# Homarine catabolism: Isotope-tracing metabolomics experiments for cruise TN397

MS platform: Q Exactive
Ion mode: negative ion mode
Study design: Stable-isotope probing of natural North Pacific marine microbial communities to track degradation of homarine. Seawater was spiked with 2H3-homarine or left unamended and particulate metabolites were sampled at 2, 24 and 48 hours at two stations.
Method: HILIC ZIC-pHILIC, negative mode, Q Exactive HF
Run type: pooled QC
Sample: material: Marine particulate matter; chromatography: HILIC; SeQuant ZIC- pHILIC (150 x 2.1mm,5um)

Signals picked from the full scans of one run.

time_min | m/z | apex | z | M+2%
7.16 | 148.043 | 1.1e5 | - | -
7.16 | 61.037 | 7.1e4 | - | -
7.21 | 158.046 | 7.7e4 | - | -
7.21 | 188.057 | 6.1e4 | - | -
7.21 | 191.093 | 5.1e4 | - | -
7.21 | 109.941 | 5.0e4 | - | -
7.21 | 201.089 | 4.8e4 | - | -
7.23 | 139.016 | 3.4e5 | - | -
7.23 | 471.943 | 8.2e4 | - | -
7.23 | 78.966 | 4.2e4 | - | -
7.24 | 109.005 | 7.8e4 | - | -
7.24 | 179.057 | 5.5e4 | - | -
7.24 | 112.051 | 4.7e4 | - | -
7.26 | 117.018 | 5.3e4 | - | -
7.27 | 122.035 | 4.3e5 | - | -
7.27 | 130.040 | 3.9e5 | - | -
7.27 | 137.940 | 1.8e5 | - | -
7.27 | 84.019 | 1.6e5 | - | -
7.27 | 73.016 | 7.5e4 | - | -
7.27 | 129.055 | 7.4e4 | - | -
7.27 | 99.055 | 7.4e4 | - | -
7.27 | 123.019 | 7.1e4 | - | -
7.27 | 137.046 | 6.7e4 | - | -
7.27 | 203.093 | 6.0e4 | - | -
7.27 | 174.067 | 5.9e4 | - | -
7.27 | 126.030 | 5.7e4 | - | -
7.27 | 204.088 | 5.3e4 | - | -
7.27 | 142.040 | 5.2e4 | - | -
7.29 | 61.027 | 8.4e4 | - | -
7.29 | 151.062 | 5.8e4 | - | -
7.29 | 94.004 | 4.8e4 | - | -
7.29 | 134.046 | 4.5e4 | - | -
7.30 | 129.030 | 5.1e4 | - | -
7.30 | 226.083 | 4.8e4 | - | -
7.32 | 114.935 | 7.1e4 | - | -
7.32 | 213.088 | 4.5e4 | - | -
7.32 | 337.906 | 4.3e4 | - | -
7.35 | 119.034 | 6.5e4 | - | -
7.39 | 61.037 | 4.8e4 | - | -
7.42 | 76.987 | 3.9e5 | - | -
7.42 | 87.019 | 7.0e4 | - | -
7.44 | 133.051 | 4.5e5 | - | -
7.44 | 122.035 | 2.8e5 | - | -
7.44 | 144.056 | 1.8e5 | - | -
7.44 | 160.062 | 1.5e5 | - | -
7.44 | 185.083 | 1.0e5 | - | -
7.44 | 79.029 | 8.6e4 | - | -
7.44 | 100.003 | 8.5e4 | - | -
7.44 | 84.027 | 7.0e4 | - | -
7.44 | 201.078 | 6.7e4 | - | -
7.44 | 146.054 | 6.5e4 | - | -
7.45 | 111.019 | 1.6e5 | - | -
7.45 | 228.070 | 5.0e4 | - | -
7.45 | 154.061 | 4.7e4 | - | -
7.45 | 129.018 | 4.2e4 | - | -
7.47 | 293.176 | 4.7e4 | - | -
7.48 | 61.027 | 1.3e5 | - | -
7.48 | 116.079 | 4.8e4 | - | -
7.48 | 228.089 | 4.5e4 | - | -
7.51 | 122.975 | 6.6e4 | - | -
7.51 | 239.106 | 5.9e4 | - | -
7.51 | 156.056 | 5.6e4 | - | -
7.51 | 210.078 | 5.6e4 | - | -
7.51 | 174.067 | 5.5e4 | - | -
7.51 | 61.011 | 5.5e4 | - | -
7.51 | 122.071 | 5.5e4 | - | -
7.51 | 158.072 | 5.3e4 | - | -
7.51 | 203.093 | 5.2e4 | - | -
7.51 | 191.057 | 5.2e4 | - | -
7.53 | 78.966 | 6.2e4 | - | -
7.54 | 137.940 | 2.3e5 | - | -
7.54 | 191.093 | 7.7e4 | - | -
7.56 | 61.001 | 1.9e5 | - | -
7.56 | 167.057 | 1.7e5 | - | -
7.59 | 146.045 | 8.4e4 | - | -
7.61 | 150.030 | 7.3e4 | - | -
7.61 | 204.089 | 5.8e4 | - | -
7.61 | 117.045 | 5.2e4 | - | -
7.61 | 99.055 | 4.5e4 | - | -
7.62 | 162.041 | 2.7e5 | - | -
7.62 | 74.993 | 1.1e5 | - | -
7.62 | 82.960 | 7.3e4 | - | -
7.62 | 94.004 | 6.9e4 | - | -
7.62 | 151.062 | 5.6e4 | - | -
7.62 | 248.767 | 4.5e4 | - | -
7.64 | 95.024 | 3.0e5 | - | -
7.64 | 170.996 | 1.0e5 | - | -
7.64 | 115.050 | 6.2e4 | - | -
7.64 | 155.082 | 6.1e4 | - | -
7.65 | 235.953 | 5.7e4 | - | -
7.65 | 100.003 | 4.9e4 | - | -
7.67 | 194.905 | 6.5e4 | - | -
7.68 | 172.957 | 3.0e5 | - | -
7.68 | 302.001 | 8.9e4 | - | -
7.70 | 150.016 | 5.0e4 | - | -
7.71 | 61.002 | 3.2e5 | - | -
7.71 | 257.939 | 7.3e4 | - | -
7.71 | 101.035 | 6.3e4 | - | -
7.71 | 337.906 | 4.9e4 | - | -
7.71 | 199.170 | 4.4e4 | - | -
7.73 | 116.927 | 2.0e5 | - | -
7.73 | 180.052 | 1.0e5 | - | -
7.73 | 154.947 | 8.7e4 | - | -
7.74 | 203.082 | 8.8e4 | - | -
7.74 | 208.110 | 8.6e4 | - | -
7.74 | 110.024 | 5.1e4 | - | -
7.76 | 90.970 | 1.3e5 | - | -
7.76 | 171.138 | 8.2e4 | - | -
7.76 | 155.001 | 6.9e4 | - | -
7.76 | 87.019 | 6.4e4 | - | -
7.76 | 77.968 | 5.6e4 | - | -
7.76 | 157.011 | 4.9e4 | - | -
7.76 | 173.957 | 4.4e4 | - | -
7.77 | 68.024 | 9.2e4 | - | -
7.80 | 103.039 | 5.3e4 | - | -
7.82 | 80.011 | 5.0e4 | - | -
7.83 | 292.005 | 4.6e4 | - | -
7.85 | 74.993 | 1.2e5 | - | -
7.85 | 84.027 | 4.4e4 | - | -
7.86 | 112.014 | 6.1e4 | - | -
7.86 | 137.046 | 5.1e4 | - | -
7.86 | 116.034 | 4.3e4 | - | -
7.88 | 114.055 | 5.3e4 | - | -
7.88 | 183.067 | 5.0e4 | - | -
7.89 | 123.019 | 6.3e4 | - | -
7.89 | 211.912 | 5.3e4 | - | -
7.91 | 212.235 | 5.3e4 | - | -
7.91 | 132.019 | 4.5e4 | - | -
7.92 | 116.024 | 1.6e5 | - | -
7.92 | 76.003 | 1.2e5 | - | -
7.92 | 107.037 | 8.1e4 | - | -
7.92 | 191.093 | 6.0e4 | - | -
7.92 | 123.067 | 5.5e4 | - | -
7.92 | 188.057 | 5.0e4 | - | -
7.92 | 115.029 | 5.0e4 | - | -
7.94 | 156.056 | 8.9e4 | - | -
7.94 | 216.089 | 8.3e4 | - | -
7.94 | 110.043 | 7.1e4 | - | -
7.94 | 179.057 | 6.5e4 | - | -
7.94 | 200.094 | 5.7e4 | - | -
7.94 | 174.067 | 5.6e4 | - | -
7.95 | 201.078 | 5.9e4 | - | -
7.95 | 199.170 | 5.3e4 | - | -
7.95 | 101.035 | 4.7e4 | - | -
7.95 | 151.039 | 4.7e4 | - | -
7.97 | 123.929 | 5.2e4 | - | -
7.98 | 61.998 | 1.3e5 | - | -
7.98 | 80.902 | 6.5e4 | - | -
7.98 | 151.062 | 4.7e4 | - | -
8.00 | 139.050 | 1.0e5 | - | -
8.01 | 279.920 | 1.2e5 | - | -
8.01 | 226.896 | 6.7e4 | - | -
8.01 | 222.765 | 6.2e4 | - | -
8.01 | 123.976 | 4.8e4 | - | -
8.03 | 303.681 | 1.2e5 | - | -
8.03 | 184.062 | 8.7e4 | - | -
8.03 | 78.905 | 6.3e4 | - | -
8.04 | 80.877 | 2.1e5 | - | -
8.04 | 275.924 | 1.1e5 | - | -
8.06 | 197.995 | 3.1e5 | - | -
8.06 | 301.889 | 3.0e5 | - | -
8.06 | 195.997 | 2.9e5 | - | -
8.06 | 80.953 | 1.8e5 | - | -
8.06 | 78.954 | 1.5e5 | - | -
8.06 | 84.027 | 7.1e4 | - | -
8.07 | 277.922 | 3.3e5 | - | -
8.07 | 305.679 | 6.3e4 | - | -
8.09 | 102.055 | 2.1e5 | - | -
8.09 | 301.683 | 9.2e4 | - | -
8.09 | 61.037 | 8.3e4 | - | -
8.09 | 157.012 | 7.0e4 | - | -
8.10 | 61.005 | 9.2e4 | - | -
8.10 | 98.035 | 7.5e4 | - | -
8.12 | 180.841 | 3.8e5 | - | -
8.12 | 214.080 | 1.2e5 | - | -
8.13 | 73.016 | 1.2e5 | - | -
8.13 | 96.911 | 1.1e5 | - | -
8.13 | 165.077 | 9.0e4 | - | -
8.13 | 123.931 | 6.3e4 | - | -
8.13 | 95.060 | 6.1e4 | - | -
8.15 | 96.976 | 4.3e5 | - | -
8.15 | 174.906 | 8.9e4 | - | -
8.15 | 93.000 | 8.2e4 | - | -
8.15 | 216.089 | 7.7e4 | - | -
8.15 | 222.765 | 5.7e4 | - | -
8.15 | 158.046 | 5.2e4 | - | -
8.16 | 182.824 | 3.2e5 | - | -
8.16 | 160.842 | 1.8e5 | - | -
8.16 | 80.929 | 1.1e5 | - | -
8.16 | 226.894 | 5.8e4 | - | -
8.18 | 115.039 | 1.4e5 | - | -
8.18 | 76.003 | 1.3e5 | - | -
8.18 | 94.913 | 1.1e5 | - | -
8.18 | 173.046 | 1.0e5 | - | -
8.18 | 164.046 | 9.4e4 | - | -
8.18 | 120.019 | 8.9e4 | - | -
8.18 | 92.032 | 8.0e4 | - | -
8.18 | 137.046 | 7.3e4 | - | -
8.18 | 148.062 | 6.2e4 | - | -
8.18 | 173.092 | 6.0e4 | - | -
8.20 | 61.998 | 1.4e5 | - | -
8.20 | 266.090 | 1.2e5 | - | -
8.20 | 292.005 | 9.4e4 | - | -
8.20 | 330.862 | 7.1e4 | - | -
8.20 | 156.056 | 6.3e4 | - | -
8.20 | 107.037 | 5.8e4 | - | -
8.21 | 61.115 | 3.3e5 | - | -
8.21 | 303.887 | 2.3e5 | - | -
8.21 | 78.881 | 1.5e5 | - | -
8.21 | 80.902 | 1.1e5 | - | -
8.21 | 290.007 | 1.1e5 | - | -
8.21 | 262.739 | 9.4e4 | - | -
8.21 | 264.737 | 9.3e4 | - | -
8.23 | 267.074 | 3.6e5 | - | -
8.23 | 218.896 | 1.1e5 | - | -
8.23 | 117.018 | 5.3e4 | - | -
8.24 | 61.036 | 1.4e5 | - | -
8.24 | 100.985 | 1.0e5 | - | -
8.24 | 220.894 | 5.7e4 | - | -
8.26 | 119.024 | 1.3e5 | - | -
8.26 | 74.992 | 1.2e5 | - | -
8.26 | 158.844 | 8.4e4 | - | -
8.27 | 108.019 | 1.9e5 | - | -
8.27 | 88.003 | 1.0e5 | - | -
8.27 | 78.955 | 8.2e4 | - | -
8.29 | 178.843 | 3.6e5 | - | -
8.29 | 184.822 | 2.0e5 | - | -
8.29 | 80.930 | 1.0e5 | - | -
8.29 | 356.876 | 7.9e4 | - | -
8.29 | 78.931 | 6.2e4 | - | -
8.31 | 152.995 | 2.0e5 | - | -
8.31 | 180.826 | 1.4e5 | - | -
8.31 | 61.004 | 1.1e5 | - | -
8.31 | 156.997 | 1.1e5 | - | -
8.31 | 104.024 | 9.8e4 | - | -
8.31 | 162.840 | 8.7e4 | - | -
8.31 | 72.008 | 8.3e4 | - | -
8.31 | 78.905 | 7.9e4 | - | -
8.31 | 171.138 | 6.6e4 | - | -
8.31 | 79.956 | 4.9e4 | - | -
8.32 | 95.024 | 3.0e5 | - | -
8.32 | 135.030 | 1.1e5 | - | -
8.34 | 159.067 | 4.1e5 | - | -
8.34 | 122.035 | 3.7e5 | - | -
8.34 | 171.067 | 3.5e5 | - | -
8.34 | 175.062 | 2.6e5 | - | -
8.34 | 172.062 | 2.4e5 | - | -
8.34 | 160.062 | 2.4e5 | - | -
8.34 | 149.046 | 2.0e5 | - | -
8.34 | 184.062 | 1.9e5 | - | -
8.34 | 189.078 | 1.7e5 | - | -
8.34 | 160.051 | 1.6e5 | - | -
8.34 | 202.073 | 1.6e5 | - | -
8.34 | 161.046 | 1.6e5 | - | -
8.34 | 173.046 | 1.1e5 | - | -
8.34 | 152.046 | 1.0e5 | - | -
8.34 | 95.060 | 9.1e4 | - | -
8.34 | 127.050 | 9.0e4 | - | -
8.34 | 225.089 | 8.6e4 | - | -
8.34 | 200.094 | 8.4e4 | - | -
8.34 | 204.089 | 8.2e4 | - | -
8.34 | 174.078 | 7.9e4 | - | -
8.34 | 94.040 | 7.5e4 | - | -
8.35 | 115.075 | 4.7e5 | - | -
8.35 | 82.960 | 5.8e4 | - | -
8.37 | 138.019 | 1.6e5 | - | -
8.39 | 256.236 | 7.9e4 | - | -
8.40 | 66.009 | 3.8e5 | - | -
8.40 | 157.051 | 3.6e5 | - | -
8.40 | 90.009 | 3.1e5 | - | -
8.40 | 61.027 | 1.3e5 | - | -
8.40 | 174.067 | 7.4e4 | - | -
8.40 | 213.088 | 7.0e4 | - | -
8.40 | 305.679 | 6.6e4 | - | -
8.40 | 183.067 | 5.8e4 | - | -
8.42 | 253.884 | 9.6e4 | - | -
8.42 | 214.081 | 9.0e4 | - | -
8.42 | 61.010 | 7.3e4 | - | -
8.42 | 156.056 | 6.3e4 | - | -
8.42 | 222.765 | 5.9e4 | - | -
8.43 | 101.035 | 5.7e4 | - | -
8.45 | 111.055 | 3.5e5 | - | -
8.45 | 107.024 | 3.3e5 | - | -
8.45 | 74.992 | 1.6e5 | - | -
8.45 | 119.060 | 1.2e5 | - | -
8.45 | 76.003 | 9.8e4 | - | -
8.45 | 140.046 | 8.7e4 | - | -
8.45 | 190.073 | 7.9e4 | - | -
8.45 | 135.970 | 5.4e4 | - | -
8.47 | 61.017 | 3.4e5 | - | -
8.47 | 144.056 | 1.7e5 | - | -
8.47 | 89.013 | 1.4e5 | - | -
8.47 | 198.078 | 1.4e5 | - | -
8.47 | 146.035 | 1.1e5 | - | -
8.47 | 284.268 | 6.8e4 | - | -
8.47 | 115.029 | 6.5e4 | - | -
8.47 | 94.004 | 5.4e4 | - | -
8.47 | 117.091 | 4.4e4 | - | -
8.48 | 130.040 | 3.8e5 | - | -
8.48 | 147.067 | 3.0e5 | - | -
8.48 | 146.071 | 1.8e5 | - | -
8.48 | 201.078 | 8.7e4 | - | -
8.48 | 185.083 | 7.4e4 | - | -
8.48 | 164.082 | 5.8e4 | - | -
8.48 | 126.030 | 5.4e4 | - | -
8.50 | 255.882 | 9.6e4 | - | -
8.50 | 157.012 | 5.4e4 | - | -
8.53 | 199.170 | 6.1e4 | - | -
8.54 | 61.005 | 9.1e4 | - | -
8.54 | 61.037 | 7.9e4 | - | -
8.54 | 61.043 | 5.6e4 | - | -
8.56 | 136.039 | 1.2e5 | - | -
8.56 | 174.906 | 9.8e4 | - | -
8.56 | 110.024 | 7.1e4 | - | -
8.56 | 151.062 | 6.2e4 | - | -
8.56 | 82.960 | 5.6e4 | - | -
8.56 | 191.057 | 5.3e4 | - | -
8.59 | 91.039 | 7.3e4 | - | -
8.59 | 154.087 | 5.0e4 | - | -
8.60 | 138.030 | 8.2e4 | - | -
8.60 | 116.079 | 5.9e4 | - | -
8.60 | 85.040 | 5.7e4 | - | -
8.62 | 61.027 | 8.0e4 | - | -
8.63 | 87.019 | 7.2e4 | - | -
8.63 | 80.011 | 4.9e4 | - | -
8.65 | 61.017 | 3.0e5 | - | -
8.65 | 165.019 | 7.6e4 | - | -
8.65 | 120.019 | 7.5e4 | - | -
8.65 | 93.000 | 7.2e4 | - | -
8.67 | 76.987 | 2.8e5 | - | -
8.67 | 76.003 | 1.0e5 | - | -
8.67 | 98.035 | 8.3e4 | - | -
8.67 | 330.862 | 8.2e4 | - | -
8.67 | 148.062 | 5.7e4 | - | -
8.67 | 105.018 | 5.6e4 | - | -
8.67 | 107.037 | 5.3e4 | - | -
8.67 | 154.946 | 5.3e4 | - | -
8.68 | 172.957 | 2.4e5 | - | -
8.68 | 157.011 | 4.9e4 | - | -
8.68 | 94.037 | 4.5e4 | - | -
8.70 | 176.904 | 1.1e5 | - | -
8.70 | 332.860 | 9.7e4 | - | -
8.70 | 129.055 | 6.3e4 | - | -
8.70 | 228.070 | 4.8e4 | - | -
8.70 | 213.089 | 4.7e4 | - | -
8.71 | 214.081 | 8.8e4 | - | -
8.73 | 90.970 | 2.0e5 | - | -
8.73 | 116.034 | 5.3e4 | - | -
8.73 | 129.030 | 5.1e4 | - | -
8.74 | 116.071 | 1.7e5 | - | -
8.76 | 134.894 | 3.1e5 | - | -
8.76 | 180.052 | 1.5e5 | - | -
8.76 | 96.984 | 1.1e5 | - | -
8.76 | 142.040 | 5.4e4 | - | -
8.77 | 178.036 | 6.1e4 | - | -
8.77 | 164.082 | 4.5e4 | - | -
8.79 | 61.001 | 3.9e5 | - | -
8.80 | 135.970 | 5.5e4 | - | -
8.82 | 242.078 | 6.7e4 | - | -
8.83 | 94.037 | 4.8e4 | - | -
8.85 | 117.091 | 4.5e4 | - | -
8.88 | 101.023 | 1.0e5 | - | -
8.88 | 61.037 | 6.7e4 | - | -
8.88 | 79.956 | 6.5e4 | - | -
8.88 | 158.071 | 5.0e4 | - | -
8.88 | 146.054 | 4.4e4 | - | -
8.90 | 61.004 | 6.8e4 | - | -
8.91 | 122.035 | 2.9e5 | - | -
8.91 | 61.115 | 1.9e5 | - | -
8.91 | 174.078 | 8.3e4 | - | -
8.91 | 123.019 | 6.5e4 | - | -
8.91 | 84.027 | 6.5e4 | - | -
8.91 | 191.093 | 6.4e4 | - | -
8.91 | 94.004 | 6.0e4 | - | -
8.91 | 166.062 | 5.7e4 | - | -
8.91 | 242.104 | 5.0e4 | - | -
8.91 | 137.046 | 5.0e4 | - | -
8.91 | 109.051 | 4.4e4 | - | -
8.93 | 151.062 | 5.6e4 | - | -
8.94 | 160.097 | 6.2e4 | - | -
8.94 | 247.061 | 5.2e4 | - | -
8.94 | 79.029 | 4.6e4 | - | -
8.94 | 101.035 | 4.5e4 | - | -
8.96 | 116.024 | 1.5e5 | - | -
8.96 | 135.030 | 7.7e4 | - | -
8.96 | 156.056 | 7.7e4 | - | -
8.96 | 74.961 | 6.8e4 | - | -
8.96 | 94.040 | 6.2e4 | - | -
8.96 | 203.093 | 4.5e4 | - | -
8.97 | 133.015 | 7.0e4 | - | -
8.97 | 204.089 | 5.2e4 | - | -
8.99 | 169.833 | 7.2e4 | - | -
8.99 | 188.057 | 5.5e4 | - | -
8.99 | 248.766 | 4.3e4 | - | -
9.00 | 61.017 | 3.3e5 | - | -
9.00 | 112.039 | 4.6e4 | - | -
9.02 | 186.018 | 6.6e4 | - | -
9.04 | 61.003 | 7.3e4 | - | -
9.05 | 151.045 | 4.7e4 | - | -
9.05 | 132.899 | 4.7e4 | - | -
